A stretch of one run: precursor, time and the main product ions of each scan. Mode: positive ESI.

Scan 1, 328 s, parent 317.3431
105.032	255
106.037	54
109.099	46
125.093	33
125.132	31
149.059	999
150.062	198
161.133	29
165.123	33
177.090	180
178.091	31
199.128	31
200.131	43
207.175	33
235.246	30
245.226	49
253.254	31
257.196	34
263.231	62
279.229	29
281.244	45
299.258	46

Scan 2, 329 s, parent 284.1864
105.033	260
105.065	20
113.055	36
145.121	21
149.059	999
150.062	109
179.111	29
185.115	29
191.018	20
193.156	20
229.028	29
235.092	20
254.285	24
267.154	54
267.193	20
282.289	26

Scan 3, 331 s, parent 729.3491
123.077	24
129.070	18
137.136	22
155.089	20
165.092	22
308.165	21
320.113	18
365.231	21
386.674	24
401.223	22
437.250	18
444.273	19
449.312	19
483.256	22
553.344	18
574.328	23
625.426	18
721.389	20
727.310	48
727.398	26
727.457	26
729.343	999

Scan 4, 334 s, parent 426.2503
105.032	126
119.049	226
120.052	54
172.941	51
177.090	621
178.092	57
191.105	999
192.106	132
201.112	78
209.115	69
215.124	57
273.169	193
287.181	89
327.169	83
341.129	110
382.157	48
391.206	165
409.218	51
409.313	56
423.193	86
423.236	51
424.199	111

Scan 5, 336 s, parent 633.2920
105.035	145
111.042	93
131.077	93
161.119	86
163.083	107
168.105	90
177.090	86
245.997	118
289.138	100
291.151	86
314.169	83
333.206	211
337.101	366
338.104	187
373.135	86
397.220	114
417.074	86
444.252	135
596.382	86
613.359	173
631.344	114
633.287	999

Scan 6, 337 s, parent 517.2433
105.031	45
105.065	19
109.102	19
117.091	21
143.109	19
163.074	114
169.050	19
170.119	19
177.088	22
251.118	30
261.108	29
262.111	25
279.047	20
321.109	47
322.102	24
365.189	20
369.142	23
402.217	24
443.284	20
498.303	32
514.264	27
517.239	999

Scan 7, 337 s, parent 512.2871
111.042	133
129.057	133
143.099	83
149.097	83
201.110	183
220.141	83
225.086	83
244.157	90
246.150	83
267.118	83
273.171	180
276.129	97
277.145	253
339.690	113
401.216	999
402.219	463
403.229	107
459.293	97
473.299	107
495.254	107
499.002	90
509.271	107

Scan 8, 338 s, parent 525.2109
135.116	79
139.080	53
147.113	39
160.997	48
165.123	39
177.086	68
187.128	39
199.152	48
227.166	46
229.139	43
275.204	44
280.200	48
287.182	46
312.132	41
377.193	131
471.355	41
509.363	41
522.312	46
523.259	60
523.301	46
523.363	50
525.207	999

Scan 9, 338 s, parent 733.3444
105.071	116
125.063	100
129.057	100
147.101	108
161.098	100
185.096	100
189.044	100
197.016	104
210.133	104
223.092	116
227.127	158
283.163	104
352.084	104
355.196	112
371.215	104
417.269	108
423.191	112
425.310	120
431.918	108
578.361	104
719.426	124
733.340	999

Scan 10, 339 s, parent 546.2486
105.032	226
105.068	71
111.041	87
129.089	245
175.121	53
177.090	280
207.075	92
273.166	184
274.175	68
329.195	279
335.127	143
337.104	54
354.195	54
377.193	999
378.196	221
401.218	255
402.215	66
473.270	59
529.219	150
529.298	59
543.226	71
543.327	70

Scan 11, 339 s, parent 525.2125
105.032	114
121.100	44
131.084	42
177.088	140
184.107	45
211.175	44
249.175	58
252.143	53
267.157	45
295.234	73
352.300	47
364.176	51
377.190	185
378.706	45
391.112	49
397.254	45
409.132	44
489.363	44
522.333	56
523.327	49
523.700	44
525.207	999

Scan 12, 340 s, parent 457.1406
105.032	199
105.067	18
106.036	32
123.045	38
125.057	18
149.058	19
163.073	31
177.090	476
178.094	118
179.091	23
180.091	19
205.157	18
261.107	21
268.026	18
275.168	20
277.220	18
326.106	19
335.104	18
339.158	18
390.126	18
434.749	19
457.137	999

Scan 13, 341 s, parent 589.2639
94.065	25
105.032	64
119.082	36
138.088	20
149.058	202
171.106	34
177.099	20
291.186	27
337.103	21
365.134	44
369.242	21
392.311	24
399.242	22
402.243	21
403.225	30
410.325	126
411.324	37
428.336	25
430.243	21
572.378	56
587.391	34
589.262	999

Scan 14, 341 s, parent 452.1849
105.032	419
123.044	109
141.090	82
149.056	73
149.092	96
168.144	79
170.991	76
177.088	999
183.062	89
195.101	73
213.040	82
277.210	73
296.142	92
317.093	86
318.869	76
373.150	89
411.216	102
413.186	76
421.169	86
431.220	82
432.311	99
433.298	139

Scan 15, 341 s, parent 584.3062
105.033	205
106.032	57
111.044	115
149.058	999
150.061	168
201.111	75
207.096	70
245.134	70
273.167	185
342.176	83
349.163	405
365.123	64
401.216	541
402.220	109
445.241	124
446.247	115
546.784	62
549.272	121
550.267	87
551.252	72
567.286	87
568.279	94

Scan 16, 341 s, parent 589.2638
126.090	17
138.088	26
149.058	104
150.069	25
177.087	40
227.126	23
245.132	23
256.172	17
265.127	19
337.102	25
351.121	18
365.141	21
410.323	99
411.320	47
428.341	23
467.252	19
557.339	19
571.339	21
572.383	32
573.374	28
587.406	29
589.259	999

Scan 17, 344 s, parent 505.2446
105.033	173
106.037	54
106.052	28
111.043	47
121.093	28
123.042	74
129.057	27
129.072	29
177.091	270
178.095	59
201.111	27
205.129	32
281.106	28
307.202	32
331.199	28
352.196	28
377.193	566
378.197	159
401.220	42
502.317	28
503.299	41
505.240	999

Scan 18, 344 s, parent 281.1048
99.009	29
101.057	30
105.033	127
106.036	47
111.039	43
129.020	29
153.029	33
159.034	31
166.999	64
177.091	80
179.003	33
185.011	75
201.109	47
203.022	54
221.025	39
226.084	126
239.058	37
257.070	113
275.081	84
279.196	28
279.230	31
281.103	999

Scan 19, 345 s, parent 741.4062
121.100	181
150.055	84
191.144	94
205.029	84
219.168	90
229.115	87
249.156	84
337.214	87
369.228	84
399.233	94
415.245	84
441.211	84
523.307	143
630.348	129
644.755	94
703.405	104
707.428	90
737.437	108
738.467	97
739.394	132
739.459	122
741.403	999

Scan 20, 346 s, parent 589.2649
91.056	29
105.033	48
107.082	28
119.048	28
163.012	31
181.117	29
204.057	31
289.140	29
298.308	32
315.162	29
326.034	29
365.137	36
377.202	31
399.237	52
408.105	31
428.266	29
432.695	34
488.690	31
551.314	33
570.347	34
587.282	199
589.260	999

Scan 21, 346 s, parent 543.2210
105.032	24
177.089	44
178.090	10
179.093	10
201.111	34
211.129	13
243.167	11
271.179	15
295.223	14
324.160	10
337.100	16
378.199	13
489.491	12
490.374	13
498.494	17
506.247	12
507.330	13
507.496	14
523.352	10
541.297	30
541.379	14
543.219	999

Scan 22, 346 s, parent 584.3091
105.030	205
117.026	90
119.084	80
123.046	86
129.050	83
177.088	311
219.107	99
223.099	83
227.125	109
245.137	186
290.147	80
327.037	86
337.105	134
373.182	112
445.235	99
446.251	128
525.239	102
549.264	109
550.273	86
581.293	93
582.294	109
584.309	999

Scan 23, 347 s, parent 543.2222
105.033	32
111.081	9
177.089	50
178.093	8
201.112	33
245.138	8
261.106	11
297.094	7
349.063	11
377.194	10
379.200	10
401.220	8
498.491	14
507.494	9
523.248	10
525.343	8
527.339	8
540.189	12
540.272	8
540.380	8
541.192	7
543.219	999

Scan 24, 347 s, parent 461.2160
105.031	71
109.100	41
123.048	37
143.106	37
181.056	47
188.111	39
189.173	37
217.151	37
227.089	47
235.125	39
251.159	39
271.133	37
287.123	39
289.224	37
307.178	39
310.042	41
327.189	37
368.308	41
381.678	37
411.268	39
411.688	44
461.213	999

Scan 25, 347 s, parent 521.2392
105.032	426
106.031	79
111.044	152
123.046	109
127.034	89
177.089	999
178.093	213
179.067	162
199.095	406
201.110	101
202.116	101
285.137	76
327.155	94
366.193	112
377.192	193
399.196	114
401.218	76
480.470	74
483.197	119
484.208	74
498.487	104
519.339	79

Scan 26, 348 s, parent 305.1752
105.032	413
105.069	158
107.086	165
128.064	285
139.057	180
142.075	255
147.978	173
156.091	496
157.097	383
163.073	999
164.077	683
185.130	300
201.114	180
213.126	571
241.120	819
245.137	180
251.046	443
252.058	180
273.159	173
285.275	188
303.157	248
305.173	225

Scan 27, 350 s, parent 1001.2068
349.059	999
350.063	210
351.065	21
367.066	61
675.128	148
676.132	66

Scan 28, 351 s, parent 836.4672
101.058	145
111.043	341
129.053	187
183.101	179
201.110	999
255.155	105
273.167	375
401.216	240
402.220	94
441.207	76
473.271	96
569.261	69
601.319	139
602.323	117
641.311	87
673.375	146
729.379	69
801.425	573
802.426	209
819.433	164
820.437	86
836.462	638

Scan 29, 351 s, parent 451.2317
129.086	72
142.081	82
143.035	63
143.083	66
145.116	69
149.097	72
153.029	63
153.068	63
156.019	82
165.030	66
165.072	66
191.141	72
201.162	66
267.004	95
277.213	72
320.230	82
345.171	72
359.087	66
424.210	69
430.674	66
441.236	66
451.228	999

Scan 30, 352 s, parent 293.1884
98.984	252
99.112	28
137.093	28
147.031	30
153.030	999
154.034	140
155.034	61
155.107	50
157.089	31
169.981	30
177.088	85
177.123	30
182.050	32
183.137	42
201.111	102
227.071	30
238.085	31
273.163	68
275.161	32
275.199	42
278.217	46
283.706	28

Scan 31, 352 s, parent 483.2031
105.034	168
106.034	77
111.043	62
133.099	57
177.090	999
178.093	149
185.133	46
193.081	43
201.110	161
273.168	420
274.170	91
345.223	228
346.228	110
351.677	45
377.193	245
378.201	86
461.744	46
467.261	218
468.265	77
480.297	53
481.310	55
483.201	99

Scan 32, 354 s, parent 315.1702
93.071	36
105.033	167
106.036	38
119.082	36
121.100	39
145.035	41
149.058	856
150.061	116
159.119	43
163.073	43
175.012	261
177.096	64
177.162	38
181.155	41
209.031	44
274.180	38
279.230	67
290.043	38
296.231	38
313.160	67
313.235	133
315.168	999

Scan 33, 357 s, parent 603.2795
98.981	81
103.075	26
105.033	48
111.040	22
147.103	28
153.030	171
163.073	24
177.089	56
178.094	28
201.109	37
205.142	44
261.107	71
293.186	352
294.187	47
313.156	30
315.166	254
316.167	24
363.182	35
365.135	94
366.138	33
401.219	21
603.276	999

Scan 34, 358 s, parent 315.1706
105.033	97
106.038	15
109.106	18
147.118	18
149.057	260
150.061	88
153.127	16
154.162	15
175.011	97
177.088	81
177.126	16
197.013	15
203.143	16
237.181	17
251.090	15
256.933	16
272.136	15
279.695	17
288.096	17
313.160	19
313.232	15
315.168	999

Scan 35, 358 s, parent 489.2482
105.034	8
127.110	8
153.033	13
178.092	11
179.097	13
245.158	8
273.168	17
293.190	11
295.186	10
301.202	10
307.275	9
330.223	11
365.208	8
401.212	19
439.313	8
471.328	13
473.272	128
474.278	37
475.293	11
487.182	16
487.230	17
489.244	999

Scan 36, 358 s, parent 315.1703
105.032	166
106.037	27
125.039	18
139.007	17
149.059	296
150.060	67
175.010	110
175.071	17
176.017	35
177.087	56
185.012	18
188.998	19
190.161	17
197.019	18
201.111	25
210.116	18
217.098	19
257.067	22
266.134	18
295.110	22
313.159	59
315.168	999

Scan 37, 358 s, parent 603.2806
98.982	34
105.031	44
124.076	23
153.030	242
154.033	24
163.111	28
177.088	47
201.104	29
261.110	24
293.186	363
294.188	82
295.188	38
313.165	41
315.166	267
315.802	25
331.029	25
365.132	102
366.139	39
587.304	45
597.397	36
601.355	23
603.277	999

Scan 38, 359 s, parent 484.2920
101.058	122
105.034	699
121.065	171
123.044	118
153.027	122
177.090	999
178.092	619
201.109	251
202.114	182
213.109	122
245.135	144
267.154	198
268.155	122
273.169	942
359.183	137
377.192	175
395.207	122
449.250	327
449.316	122
450.255	209
467.263	163
468.267	148

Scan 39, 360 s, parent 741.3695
91.055	27
111.044	65
201.107	36
227.053	28
269.195	28
274.173	35
301.163	36
429.184	32
433.072	31
441.207	62
449.253	32
496.260	31
501.265	75
539.325	28
687.429	37
695.354	31
738.420	42
739.402	41
739.440	37
739.481	38
739.561	30
741.367	999

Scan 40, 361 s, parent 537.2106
105.036	108
154.098	97
177.089	105
188.108	97
210.115	120
229.149	101
238.137	89
250.133	89
265.180	93
270.162	93
287.685	89
293.201	124
321.241	93
333.170	97
390.185	93
466.271	120
477.257	93
517.314	93
531.355	271
534.237	93
535.318	116
537.209	999

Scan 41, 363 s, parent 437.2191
105.032	306
115.074	383
116.076	40
129.072	25
134.106	24
141.112	34
142.121	25
171.087	31
177.090	999
178.092	187
204.975	25
263.001	25
288.104	27
299.123	48
300.059	47
301.120	27
315.178	139
377.193	97
378.201	51
400.036	48
418.043	90
435.048	30

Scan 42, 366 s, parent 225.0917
103.050	38
105.033	687
106.036	79
137.048	53
140.050	43
147.042	350
148.048	58
149.131	39
151.114	41
153.068	36
171.119	38
207.078	41
209.152	38
223.107	48
223.270	33
225.090	999

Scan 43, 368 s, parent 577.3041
105.032	220
106.037	34
111.044	64
123.045	44
129.054	28
177.090	966
178.094	98
201.111	28
255.156	29
377.195	93
378.196	24
401.218	34
577.300	999

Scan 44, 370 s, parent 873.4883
101.058	168
111.042	221
112.047	123
129.055	232
143.107	97
177.090	153
183.102	157
201.110	374
255.155	109
256.169	94
273.169	333
320.135	172
401.214	172
413.109	94
449.114	116
473.279	97
474.274	123
492.972	97
574.278	105
575.816	97
576.775	94
873.483	999

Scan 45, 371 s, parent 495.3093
101.059	102
105.033	51
111.044	181
129.052	46
155.048	65
183.102	71
201.112	50
255.161	54
265.083	177
265.124	54
266.087	51
273.168	999
274.172	177
320.136	90
329.190	40
337.140	120
406.239	57
437.225	66
473.139	46
477.300	120
478.301	44
495.311	53

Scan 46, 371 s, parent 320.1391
105.033	259
109.095	306
111.039	306
139.061	282
145.097	247
149.131	270
169.013	235
169.117	235
178.094	294
182.071	317
185.148	235
191.183	353
208.069	317
211.167	282
215.018	235
263.229	235
274.002	294
275.083	400
278.088	259
281.246	482
318.132	306
320.136	999

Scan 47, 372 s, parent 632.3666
101.059	116
111.043	155
129.054	138
183.100	56
201.111	128
215.127	85
273.166	66
335.121	51
337.103	254
337.204	59
338.109	55
339.187	42
339.219	49
365.134	79
402.235	47
415.230	58
544.278	59
615.334	999
616.342	205
617.335	73
617.444	51
632.362	696

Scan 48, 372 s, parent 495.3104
101.059	53
111.044	88
113.045	24
137.035	31
137.094	34
155.044	85
201.111	31
247.076	30
255.161	38
265.083	68
273.168	999
274.173	249
275.174	24
295.204	57
317.122	34
337.139	196
338.147	27
349.184	41
405.243	23
406.241	24
477.295	210
478.297	86

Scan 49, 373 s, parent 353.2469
93.071	67
105.032	110
105.071	56
107.070	238
123.017	138
123.044	59
131.106	999
132.110	184
145.099	61
147.082	56
150.094	54
195.078	51
213.087	579
214.092	92
217.113	56
237.126	61
243.124	54
245.224	61
275.089	72
308.135	59
315.169	61
333.232	56

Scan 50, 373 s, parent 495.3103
101.059	54
111.043	61
129.057	24
137.034	41
155.045	39
183.100	41
201.112	60
247.074	36
255.153	22
265.081	72
273.168	999
273.229	25
274.172	168
275.173	63
296.198	27
337.141	108
405.234	60
477.299	156
478.299	31
479.307	24
493.313	25
495.305	59

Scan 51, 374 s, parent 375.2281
97.062	13
106.038	15
121.058	15
145.097	16
163.072	14
171.102	22
177.090	32
178.022	15
178.083	15
186.144	14
235.069	305
236.078	17
237.117	13
245.090	15
245.223	18
297.237	45
314.066	15
336.130	13
337.196	14
360.218	15
373.271	17
375.227	999

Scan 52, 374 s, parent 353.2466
107.068	170
109.104	111
123.019	122
131.106	999
132.108	259
141.158	148
149.022	89
181.057	74
187.028	67
195.073	174
201.117	74
213.086	696
214.090	178
215.021	78
254.143	74
269.027	63
270.011	74
307.195	96
315.071	92
318.284	70
333.210	85
351.214	59

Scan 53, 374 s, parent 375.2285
91.052	14
119.080	13
131.105	15
147.111	13
149.057	18
161.096	15
175.021	16
177.090	21
181.112	14
203.044	15
235.070	204
236.073	13
237.123	15
253.256	13
281.113	16
297.241	23
341.264	16
356.229	13
366.730	14
373.257	15
373.308	14
375.226	999

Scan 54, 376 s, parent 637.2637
95.049	71
155.104	69
177.091	71
177.116	74
183.983	69
254.146	71
277.180	71
304.209	84
319.196	82
337.104	275
338.104	135
366.139	143
368.241	87
402.215	69
446.207	84
451.315	69
478.712	71
485.260	69
522.636	71
634.305	79
635.270	79
637.259	999

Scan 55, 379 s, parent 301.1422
105.033	85
123.044	25
135.120	22
177.089	135
178.095	56
193.001	19
205.015	19
207.030	19
215.006	19
221.008	23
222.009	19
234.108	20
248.990	25
252.933	24
258.251	39
266.998	20
281.050	50
281.243	24
282.274	19
295.052	19
299.059	153
301.139	999

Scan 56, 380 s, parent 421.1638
105.033	43
133.099	24
149.018	23
177.086	41
195.121	26
227.204	32
239.155	50
261.176	26
263.233	27
279.226	28
285.087	24
341.265	281
342.263	60
372.229	25
401.079	25
401.216	66
401.700	32
402.217	38
415.999	27
418.192	41
419.191	24
421.161	999

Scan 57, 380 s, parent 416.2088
105.033	251
111.048	41
124.051	45
133.085	65
151.092	76
166.811	40
177.090	999
178.093	99
193.195	41
199.170	66
201.108	93
205.085	65
254.098	48
257.241	40
271.156	38
277.143	155
306.168	38
319.286	339
320.282	139
321.279	41
336.320	56
401.214	99

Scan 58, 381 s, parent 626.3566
101.062	89
105.034	91
111.042	182
119.048	293
137.059	81
177.090	257
191.106	999
201.111	108
202.112	83
273.171	172
287.183	78
377.198	87
391.212	157
401.216	295
402.219	131
415.233	125
591.315	131
592.321	100
609.329	238
610.310	93
623.434	95
626.361	125

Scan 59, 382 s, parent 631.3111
92.057	89
105.032	152
125.092	123
149.053	137
165.090	85
177.086	123
194.166	82
219.119	111
290.060	85
294.212	85
304.921	82
319.222	293
321.111	256
333.210	82
335.124	357
337.106	279
338.105	134
365.134	111
553.761	93
615.346	100
617.420	163
631.306	999

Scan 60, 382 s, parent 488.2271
95.088	26
105.033	434
123.047	36
133.090	34
147.082	54
149.059	999
150.062	173
177.090	587
178.093	94
246.184	24
276.998	33
349.164	166
350.166	59
351.162	24
359.215	23
361.087	26
419.175	23
451.316	26
471.198	31
472.214	31
486.345	48
488.233	71

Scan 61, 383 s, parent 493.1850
101.061	80
105.033	129
121.004	64
146.095	77
149.057	103
169.119	84
241.216	74
259.146	64
263.191	64
265.175	84
269.143	74
271.229	87
273.171	186
277.098	74
343.206	93
371.152	67
392.753	74
395.228	77
455.346	80
456.279	67
486.311	77
493.183	999

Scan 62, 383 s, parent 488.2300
99.041	47
105.033	220
106.035	71
107.051	63
123.044	60
135.079	52
149.059	477
150.061	99
177.089	285
178.093	149
190.164	56
201.120	47
240.984	50
340.215	52
349.167	298
398.186	54
419.169	71
451.214	52
469.165	67
469.348	47
485.203	54
488.231	999

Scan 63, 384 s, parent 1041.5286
125.101	85
147.065	85
177.086	187
183.089	75
202.115	164
241.147	75
255.155	75
273.193	177
291.223	95
324.847	92
401.216	138
441.204	102
521.310	79
546.222	134
697.360	102
746.328	75
748.340	82
769.367	92
836.894	75
1037.573	85
1038.575	82
1041.524	999

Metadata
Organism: Homo sapiens
Instrument: maXis
Material: skin swab
Dataset: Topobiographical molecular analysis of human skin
